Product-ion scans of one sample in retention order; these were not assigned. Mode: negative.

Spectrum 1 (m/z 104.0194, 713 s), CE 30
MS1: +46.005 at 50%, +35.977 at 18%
{91.2586, 100}, {84.2981, 85}, {86.3736, 82}, {56.2709, 77}, {54.4895, 74}

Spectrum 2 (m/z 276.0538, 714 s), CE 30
{131.0123, 100}, {130.0166, 70}, {145.0284, 46}, {144.0314, 31}, {232.0474, 24}, {233.0427, 16}, {192.9898, 14}, {254.9849, 11}, {129.0198, 8}, {276.0562, 7}, {258.0448, 7}, {236.9969, 6}, {259.0391, 5}, {216.9905, 4}, {231.0516, 4}, {255.9897, 3}, {244.0293, 3}, {257.0067, 3}, {143.0348, 3}, {214.9913, 2}, {194.9888, 2}

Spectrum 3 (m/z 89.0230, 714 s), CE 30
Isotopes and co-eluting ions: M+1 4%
{89.0233, 100}, {71.2450, 14}, {51.1671, 7}, {54.7902, 6}, {50.5581, 6}, {63.8124, 5}, {51.3471, 5}

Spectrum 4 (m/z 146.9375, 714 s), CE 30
{70.9896, 100}, {102.9472, 76}, {125.5123, 40}, {64.7539, 39}, {62.9485, 34}, {74.2425, 33}, {50.4730, 32}, {53.5704, 27}

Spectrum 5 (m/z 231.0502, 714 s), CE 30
{231.0515, 100}, {210.9993, 27}, {190.9915, 20}, {213.1405, 11}, {182.9879, 11}, {99.9243, 10}, {115.9194, 8}, {187.8708, 6}, {116.9274, 5}, {143.9511, 5}, {144.9225, 5}, {87.0052, 4}, {175.9387, 4}, {101.0036, 3}, {171.0048, 3}, {199.0250, 3}, {68.9943, 3}, {174.1354, 3}, {73.9491, 3}, {109.8736, 3}, {80.9806, 3}, {101.9314, 2}, {130.9910, 2}

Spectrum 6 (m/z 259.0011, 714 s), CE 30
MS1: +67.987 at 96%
{129.0199, 100}, {130.0168, 76}, {216.0389, 36}, {192.9898, 35}, {174.9973, 33}, {146.9372, 20}, {128.0237, 20}, {217.0363, 20}, {242.0348, 17}, {154.9917, 15}, {238.9923, 12}, {195.0043, 9}, {131.0123, 8}, {102.9472, 7}, {218.9869, 7}, {241.0379, 6}, {198.9984, 6}, {230.9850, 4}, {215.0421, 4}, {190.9915, 3}, {89.0321, 3}, {241.1444, 3}, {62.9874, 3}, {117.9692, 2}, {72.9538, 2}

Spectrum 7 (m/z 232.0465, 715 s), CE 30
{232.0475, 100}, {115.9193, 8}, {102.0036, 6}, {210.9993, 6}, {87.0052, 6}, {99.9243, 6}, {212.9960, 6}, {187.8708, 5}, {69.9738, 5}, {190.9915, 4}, {144.9225, 4}, {143.9511, 3}, {101.0209, 3}, {116.9274, 3}, {192.9899, 3}, {187.0431, 3}, {86.0085, 3}, {102.9998, 2}, {166.9917, 2}, {182.9856, 2}, {173.0011, 2}, {129.9352, 2}, {215.1947, 2}, {219.8408, 2}, {185.8743, 2}, {154.0859, 1}

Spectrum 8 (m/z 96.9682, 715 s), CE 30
{78.9574, 100}, {79.9557, 6}, {71.2889, 3}

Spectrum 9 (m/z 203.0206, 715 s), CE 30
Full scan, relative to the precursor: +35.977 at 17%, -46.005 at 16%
{158.0108, 100}, {157.0153, 35}, {130.0166, 18}, {129.0199, 8}, {182.9879, 3}, {174.0244, 3}, {160.0269, 2}

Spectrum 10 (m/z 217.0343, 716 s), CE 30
{217.0329, 100}, {86.0085, 6}, {172.0273, 6}, {87.0051, 6}, {200.0195, 3}, {197.0044, 2}, {199.0223, 2}, {171.0303, 2}, {176.9949, 1}, {144.0314, 1}, {130.0167, 1}, {152.9959, 1}, {131.0123, 1}, {112.9837, 1}

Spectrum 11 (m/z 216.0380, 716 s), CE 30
{216.0385, 100}, {86.0087, 9}, {87.0052, 5}, {199.0250, 5}, {197.0032, 4}, {194.9862, 4}, {166.9917, 3}, {59.0125, 3}, {176.9949, 3}, {130.0153, 3}, {171.0303, 2}, {148.9996, 2}, {153.1271, 2}, {113.0031, 2}, {85.0125, 2}, {152.9959, 2}

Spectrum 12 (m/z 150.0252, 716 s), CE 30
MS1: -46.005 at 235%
{105.0158, 100}, {104.0196, 58}, {131.0123, 15}, {130.0167, 14}, {78.9987, 6}, {115.1268, 4}, {59.9536, 4}, {103.0236, 4}

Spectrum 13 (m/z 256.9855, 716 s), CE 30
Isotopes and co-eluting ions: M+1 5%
{236.9783, 100}, {92.9947, 90}, {208.9850, 83}, {216.9902, 53}, {140.9962, 47}, {192.9874, 29}, {170.9859, 25}, {142.9910, 7}, {180.9876, 6}, {128.0235, 6}, {212.9960, 6}, {237.9828, 5}, {228.9901, 5}, {188.9969, 5}, {197.0006, 4}, {153.1522, 4}, {66.9664, 4}, {161.1717, 4}

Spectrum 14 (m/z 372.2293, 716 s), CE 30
{372.2289, 100}, {248.9960, 10}, {269.0027, 4}, {228.9905, 3}, {292.9838, 1}, {312.9894, 1}, {72.9526, 1}

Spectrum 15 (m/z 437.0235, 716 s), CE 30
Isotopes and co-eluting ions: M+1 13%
{272.9957, 100}, {293.0031, 67}, {313.0115, 31}, {252.9901, 22}, {266.9880, 14}, {316.9871, 13}, {171.1024, 11}, {216.9874, 8}, {332.9793, 8}, {231.8833, 7}, {56.9525, 7}

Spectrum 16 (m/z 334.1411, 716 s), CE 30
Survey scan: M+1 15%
{334.1404, 100}, {204.1385, 62}, {128.0083, 57}, {294.9821, 23}, {231.0050, 20}, {210.9993, 18}, {314.9895, 17}, {179.0086, 15}, {254.9904, 14}, {251.0132, 13}, {226.9951, 12}, {71.9709, 9}, {228.9869, 8}, {234.9819, 8}, {204.9881, 7}, {202.9929, 7}, {266.9839, 7}, {274.9925, 6}, {123.0316, 6}, {289.0334, 6}

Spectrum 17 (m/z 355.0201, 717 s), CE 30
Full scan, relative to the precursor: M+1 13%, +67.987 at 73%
{231.0049, 100}, {210.9995, 60}, {204.9875, 36}, {251.0131, 35}, {270.9797, 32}, {294.9821, 25}, {254.9904, 20}, {274.9968, 17}, {314.9895, 15}, {154.9915, 13}, {266.9839, 11}, {242.9841, 11}, {228.9901, 9}, {246.9994, 6}, {162.9998, 6}, {290.9868, 5}, {114.8788, 5}, {335.0115, 5}, {192.9874, 5}, {78.9022, 5}, {96.0350, 5}, {90.0414, 5}

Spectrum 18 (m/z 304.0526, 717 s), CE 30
{174.0242, 100}, {173.0269, 79}, {287.0392, 61}, {286.0406, 42}, {244.9829, 38}, {216.9905, 30}, {264.9902, 28}, {130.0166, 21}, {261.0397, 16}, {175.0193, 16}, {284.9979, 15}, {282.9825, 15}, {172.0296, 14}, {220.9830, 11}, {198.9984, 10}, {243.0308, 10}, {178.9905, 10}, {71.8963, 9}, {181.0061, 9}, {258.0454, 8}, {262.9948, 7}, {201.0159, 7}, {154.9915, 7}, {260.0464, 7}, {262.0386, 7}, {224.9972, 7}, {223.0002, 6}, {219.0054, 6}

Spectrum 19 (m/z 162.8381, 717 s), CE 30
{162.8380, 100}, {118.9919, 24}, {142.9907, 10}, {92.9947, 3}, {89.0034, 3}, {72.9567, 2}

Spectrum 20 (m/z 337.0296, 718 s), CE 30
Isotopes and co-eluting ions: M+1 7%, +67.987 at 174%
{232.9834, 100}, {256.9826, 77}, {213.0133, 67}, {276.9875, 65}, {296.9952, 55}, {252.9901, 46}, {193.0077, 42}, {316.9871, 41}, {248.9960, 39}, {228.9901, 33}, {204.9881, 26}, {146.9373, 22}, {220.9830, 20}, {236.9969, 17}, {186.9970, 16}, {216.9935, 14}, {112.9848, 11}

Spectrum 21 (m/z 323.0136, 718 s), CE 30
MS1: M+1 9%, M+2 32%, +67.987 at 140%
{219.0054, 100}, {198.9982, 89}, {282.9777, 85}, {192.9899, 84}, {216.9903, 50}, {254.9862, 50}, {262.9948, 47}, {242.9877, 38}, {239.0134, 26}, {302.9837, 22}, {214.9943, 20}, {258.9798, 16}, {230.9850, 14}, {154.9915, 14}, {178.9927, 14}, {87.0075, 14}, {222.9813, 13}, {115.1162, 12}, {236.9969, 12}, {78.9574, 11}, {308.6958, 10}, {51.0068, 10}, {63.9189, 9}

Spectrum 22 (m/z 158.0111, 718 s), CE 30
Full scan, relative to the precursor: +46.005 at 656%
{131.0122, 100}, {130.0153, 97}, {158.0107, 25}, {114.9876, 19}, {102.9869, 11}, {129.0199, 11}, {71.0793, 9}, {92.9947, 6}, {113.0589, 5}, {97.0644, 4}, {75.0037, 4}, {86.9921, 3}, {89.0225, 3}, {56.0434, 3}, {51.9821, 3}, {116.0366, 3}

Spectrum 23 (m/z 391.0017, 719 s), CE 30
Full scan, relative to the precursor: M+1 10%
{266.9875, 100}, {286.9932, 42}, {70.0810, 10}, {307.0000, 9}, {216.9905, 8}, {267.9922, 5}, {330.9828, 4}, {264.9883, 4}, {247.0215, 3}, {290.9868, 3}, {350.9911, 3}, {313.9686, 3}, {314.7298, 3}, {280.9838, 2}, {203.0862, 2}, {236.9969, 2}, {234.1947, 2}

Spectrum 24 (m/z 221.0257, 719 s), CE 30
{175.0191, 100}, {174.0241, 38}, {154.9914, 21}, {103.9190, 17}, {185.8743, 11}, {176.0185, 10}, {89.0042, 7}, {184.8784, 7}, {92.9947, 7}, {200.9970, 5}, {87.9238, 5}, {132.9582, 5}, {113.0008, 5}, {161.0010, 4}, {131.0123, 4}, {157.0078, 4}, {104.9261, 3}, {65.0310, 3}, {137.0187, 3}, {78.9920, 3}, {78.0601, 3}, {99.9243, 3}, {100.9103, 3}

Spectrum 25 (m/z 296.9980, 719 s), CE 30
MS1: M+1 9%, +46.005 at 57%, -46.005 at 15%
{112.9837, 100}, {162.9978, 83}, {68.9942, 51}, {256.9815, 37}, {276.9908, 28}, {69.9688, 25}, {226.9958, 25}, {296.9962, 22}, {236.9796, 17}, {208.9847, 12}, {228.9901, 11}, {92.9947, 11}, {216.9905, 9}, {213.0137, 6}, {188.9969, 6}, {248.9960, 6}, {193.0077, 6}, {190.9915, 5}, {200.9727, 5}, {62.9940, 5}, {95.9806, 4}, {65.0544, 4}

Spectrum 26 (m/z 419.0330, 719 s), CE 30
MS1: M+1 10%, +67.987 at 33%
{255.0053, 100}, {372.2289, 85}, {294.9821, 64}, {275.0105, 56}, {266.9880, 34}, {373.2324, 20}, {234.9990, 15}, {248.9960, 14}, {228.9901, 13}, {314.9842, 13}, {319.0041, 12}, {298.9918, 10}, {146.8157, 9}, {195.9713, 8}, {58.0148, 8}, {117.0030, 7}

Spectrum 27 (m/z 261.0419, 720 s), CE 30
{130.0166, 100}, {131.0123, 58}, {129.0199, 26}, {218.0309, 26}, {217.0359, 17}, {243.0309, 10}, {261.0432, 10}, {244.0291, 9}, {240.9882, 3}, {219.0263, 3}

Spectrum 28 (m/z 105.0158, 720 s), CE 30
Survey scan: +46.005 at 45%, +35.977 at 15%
{72.1409, 100}, {63.9184, 63}, {64.5999, 59}, {83.2552, 58}

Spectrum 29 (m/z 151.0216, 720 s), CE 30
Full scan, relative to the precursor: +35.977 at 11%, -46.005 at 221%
{105.0158, 100}, {104.0196, 18}, {131.0123, 14}, {119.9455, 3}

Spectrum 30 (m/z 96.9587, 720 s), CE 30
{96.9584, 100}, {78.9574, 72}, {79.9557, 3}

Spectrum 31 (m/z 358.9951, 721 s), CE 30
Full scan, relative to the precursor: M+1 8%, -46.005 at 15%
{254.9864, 100}, {274.9908, 15}, {278.9864, 10}, {298.9918, 6}, {232.9858, 3}, {255.9936, 3}, {235.0161, 3}, {318.9771, 3}, {295.0013, 3}, {314.0319, 3}, {250.9905, 3}, {315.0266, 3}, {215.0122, 3}, {271.0009, 2}

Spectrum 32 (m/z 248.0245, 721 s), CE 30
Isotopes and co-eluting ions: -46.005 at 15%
{202.0173, 100}, {218.0311, 88}, {174.0243, 85}, {203.0148, 70}, {175.0192, 56}, {219.0269, 56}, {228.9901, 50}, {217.0325, 29}, {226.9923, 27}, {131.0123, 25}, {70.0165, 20}, {130.0153, 19}, {201.0213, 19}, {206.9875, 16}, {209.0019, 15}, {182.9856, 13}, {221.0267, 13}, {220.0296, 13}, {102.9998, 12}, {173.0270, 12}, {198.9984, 10}, {176.9971, 9}, {185.8743, 8}, {116.9946, 7}, {112.9848, 7}, {115.0190, 6}, {188.9969, 6}, {136.9093, 6}

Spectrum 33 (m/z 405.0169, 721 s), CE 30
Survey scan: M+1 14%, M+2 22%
{281.0015, 100}, {260.9955, 95}, {240.9880, 47}, {301.0087, 21}, {254.9865, 17}, {304.9845, 8}, {204.9881, 8}, {360.9141, 8}, {324.9884, 7}, {276.9927, 6}, {344.9819, 5}, {364.9866, 5}, {261.9984, 5}, {81.9028, 4}, {221.0703, 4}, {169.0805, 4}, {52.0561, 4}, {149.9373, 4}

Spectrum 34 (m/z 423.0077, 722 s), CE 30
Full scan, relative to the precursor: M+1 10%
{278.9881, 100}, {298.9915, 90}, {318.9987, 25}, {248.9960, 11}, {362.9911, 8}, {237.0246, 8}, {334.9998, 7}, {61.0417, 6}, {70.9114, 6}, {158.8127, 5}, {57.9495, 5}

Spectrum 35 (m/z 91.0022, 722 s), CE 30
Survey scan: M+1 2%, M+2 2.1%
{71.8812, 100}, {81.8537, 67}

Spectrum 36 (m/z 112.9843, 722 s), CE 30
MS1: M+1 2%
{68.9943, 100}, {112.9848, 4}

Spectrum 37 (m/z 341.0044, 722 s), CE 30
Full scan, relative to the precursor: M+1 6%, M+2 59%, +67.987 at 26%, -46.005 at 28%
{236.9966, 100}, {216.9901, 57}, {257.0034, 36}, {280.9838, 18}, {300.9927, 17}, {254.9865, 16}, {260.9797, 14}, {320.9967, 10}, {252.9901, 10}, {232.9824, 10}, {240.9918, 6}, {251.1452, 6}, {279.9902, 6}, {340.9995, 5}, {319.9845, 5}, {277.0059, 5}, {112.9848, 4}, {236.1995, 4}

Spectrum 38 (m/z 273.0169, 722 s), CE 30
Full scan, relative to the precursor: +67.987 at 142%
{232.9854, 100}, {252.9884, 62}, {169.0067, 39}, {129.0196, 38}, {70.0300, 36}, {212.9961, 31}, {130.0167, 27}, {204.9881, 19}, {143.0348, 18}, {189.0142, 17}, {166.9917, 13}, {144.0314, 11}, {128.0235, 11}, {192.9925, 10}, {230.0555, 10}, {92.9947, 8}, {170.9879, 7}, {231.0483, 7}, {68.9943, 6}, {229.8835, 6}

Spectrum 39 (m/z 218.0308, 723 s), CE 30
{218.0311, 100}, {87.0051, 6}, {173.0248, 4}, {172.0275, 3}, {200.0192, 2}, {86.0085, 2}, {201.0159, 1}, {144.0314, 1}, {198.9984, 1}, {145.0285, 1}, {131.0123, 1}, {171.0324, 1}

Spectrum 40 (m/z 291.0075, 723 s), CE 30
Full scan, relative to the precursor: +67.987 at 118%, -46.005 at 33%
{186.9992, 100}, {207.0045, 48}, {270.9772, 45}, {131.0120, 45}, {130.0170, 42}, {145.0283, 38}, {204.9884, 38}, {230.9883, 26}, {250.9943, 23}, {166.9917, 20}, {244.0257, 20}, {210.9993, 16}, {218.0311, 15}, {129.0199, 11}, {242.9877, 9}, {245.0267, 8}, {223.0002, 8}, {217.0359, 8}, {247.0583, 7}, {227.0113, 7}, {154.9915, 7}, {132.1677, 6}, {79.9143, 6}, {62.9779, 6}

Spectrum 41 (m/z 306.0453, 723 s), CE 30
{175.0192, 100}, {174.0242, 79}, {288.0334, 60}, {266.9871, 40}, {287.0396, 22}, {289.0331, 20}, {131.0121, 18}, {262.0384, 17}, {173.0275, 12}, {264.9908, 11}, {244.9825, 11}, {130.0168, 11}, {244.0291, 11}, {216.9910, 10}, {263.0345, 8}, {242.9877, 8}, {246.9994, 7}, {261.0437, 6}, {220.9830, 5}, {226.9951, 4}, {218.0311, 4}, {219.0269, 3}, {245.9863, 3}, {223.0002, 3}, {181.0084, 3}, {284.9979, 3}, {201.0159, 2}, {236.9969, 2}

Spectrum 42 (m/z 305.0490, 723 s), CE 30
{174.0241, 100}, {287.0391, 54}, {175.0193, 45}, {173.0270, 43}, {288.0336, 42}, {244.9826, 37}, {264.9907, 36}, {262.0386, 19}, {130.0167, 16}, {216.9902, 15}, {261.0434, 14}, {131.0121, 13}, {284.9980, 13}, {286.0423, 10}, {220.9832, 10}, {236.9969, 8}, {244.0257, 8}, {243.0308, 7}, {154.9915, 6}, {201.0132, 6}, {181.0084, 5}, {192.9899, 5}, {218.0311, 4}, {224.9972, 4}, {178.9927, 4}, {245.9899, 3}, {204.9909, 3}, {129.0199, 2}

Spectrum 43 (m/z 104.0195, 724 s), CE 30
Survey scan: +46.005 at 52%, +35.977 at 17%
{70.3344, 100}, {71.3455, 29}, {68.0533, 24}, {61.5300, 23}, {71.4479, 23}

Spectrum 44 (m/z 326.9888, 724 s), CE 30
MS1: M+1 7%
{242.9878, 100}, {266.9858, 23}, {286.9907, 15}, {262.9891, 15}, {326.9870, 9}, {306.9796, 7}, {243.9895, 5}, {216.9905, 4}, {238.9923, 4}, {92.9938, 4}, {223.0002, 4}, {246.9994, 3}, {203.0121, 3}, {76.0924, 2}, {184.8593, 2}, {102.1024, 2}, {208.9990, 2}, {72.9567, 2}

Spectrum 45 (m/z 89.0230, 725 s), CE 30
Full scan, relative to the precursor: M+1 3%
{89.0233, 100}, {70.6791, 19}, {82.4100, 5}, {86.1335, 5}, {51.6859, 5}, {56.5655, 5}

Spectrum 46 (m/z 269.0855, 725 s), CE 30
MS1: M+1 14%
{269.0858, 100}, {228.9903, 20}, {248.9981, 18}, {220.9818, 5}, {209.0019, 5}, {182.9879, 5}, {188.9969, 3}, {240.9882, 3}, {164.9957, 3}, {185.0024, 3}, {204.9881, 2}, {205.1218, 2}, {108.9898, 2}, {116.9946, 2}, {200.9943, 2}, {178.9927, 1}

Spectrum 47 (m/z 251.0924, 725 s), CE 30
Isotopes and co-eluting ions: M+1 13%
{223.0981, 100}, {251.0924, 78}, {210.9993, 17}, {179.1063, 16}, {231.0070, 14}, {224.1003, 8}, {190.9915, 6}, {205.0856, 5}, {233.0431, 4}, {202.9929, 4}, {182.9879, 4}, {207.1033, 4}, {186.9994, 4}, {105.0169, 3}, {219.0269, 3}, {149.9408, 3}, {238.9187, 3}, {167.0122, 2}, {117.0042, 2}

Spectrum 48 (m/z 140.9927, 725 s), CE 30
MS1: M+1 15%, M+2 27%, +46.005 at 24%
{138.2362, 100}, {71.8102, 90}, {68.8412, 86}, {109.8944, 85}, {54.0466, 81}, {60.8621, 79}, {52.9481, 74}

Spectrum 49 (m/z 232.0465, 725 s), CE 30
{232.0475, 100}, {115.9192, 6}, {102.0036, 6}, {212.9960, 6}, {99.9243, 5}, {87.0052, 5}, {210.9993, 5}, {101.0036, 4}, {144.9225, 4}, {187.8708, 4}, {166.9917, 3}, {204.9881, 3}, {190.9915, 2}, {193.0077, 2}, {116.9946, 2}, {186.9315, 2}, {86.0085, 2}, {187.0431, 2}, {185.8743, 1}, {143.9511, 1}, {131.0123, 1}, {174.1572, 1}, {69.8845, 1}, {103.1357, 1}

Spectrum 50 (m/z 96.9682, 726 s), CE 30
{78.9574, 100}, {79.9557, 6}, {71.2878, 3}

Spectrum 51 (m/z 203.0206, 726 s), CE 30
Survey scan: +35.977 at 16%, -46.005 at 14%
{158.0108, 100}, {157.0152, 36}, {130.0166, 20}, {129.0197, 8}, {182.9885, 3}, {174.0238, 3}, {160.0268, 2}

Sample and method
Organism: Homo sapiens
Instrument: Agilent 6545 QTOF
Run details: material: breast cancer cells; strain: MDA-MB-231; extract: 80% methanol; genotype: KDM2B knockdown (shKDM2B); chromatography: Reversed phase; Agilent InfityLab Poroshell 120 SB-C18 (100 x 2.1mm, 2.7um)
Data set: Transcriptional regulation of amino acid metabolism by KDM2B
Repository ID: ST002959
